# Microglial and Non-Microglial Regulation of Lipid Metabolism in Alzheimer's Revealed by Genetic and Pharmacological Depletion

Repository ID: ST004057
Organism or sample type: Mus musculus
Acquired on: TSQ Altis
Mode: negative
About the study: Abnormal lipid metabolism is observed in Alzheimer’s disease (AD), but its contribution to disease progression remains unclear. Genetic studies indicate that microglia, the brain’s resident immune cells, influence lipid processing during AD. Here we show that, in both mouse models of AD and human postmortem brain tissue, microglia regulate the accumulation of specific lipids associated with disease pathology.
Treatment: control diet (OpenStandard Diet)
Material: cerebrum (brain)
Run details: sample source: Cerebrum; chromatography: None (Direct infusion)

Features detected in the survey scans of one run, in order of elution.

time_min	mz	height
0.02	601.7	2.3e4
0.02	536.4	1.1e4
0.03	878.7	3.7e4
0.03	799.5	3.7e4
0.03	670.3	3.1e4
0.03	758.5	3.0e4
0.03	609.4	2.7e4
0.03	872.6	2.6e4
0.03	674.8	2.4e4
0.03	524.5	2.3e4
0.03	539.3	2.1e4
0.03	556.3	1.8e4
0.03	525.5	1.5e4
0.03	699.2	1.4e4
0.03	567.3	9.6e3
0.03	676.7	9.0e3
0.04	524.2	3.4e4
0.04	812.5	2.8e4
0.04	667.4	2.6e4
0.04	717.7	1.9e4
0.04	690.5	1.8e4
0.04	962.6	1.8e4
0.04	935.2	1.6e4
0.04	626.4	1.2e4
0.04	533.3	1.2e4
0.04	573.3	1.2e4
0.04	535.7	1.0e4
0.05	640.2	4.7e4
0.05	810.6	4.5e4
0.05	671.3	3.8e4
0.05	789.7	3.7e4
0.05	740.5	3.3e4
0.05	874.4	2.6e4
0.05	866.6	2.6e4
0.05	648.4	2.5e4
0.05	717.2	2.3e4
0.05	621.6	2.1e4
0.05	944.6	1.2e4
0.05	559.2	1.1e4
0.05	596.6	9.4e3
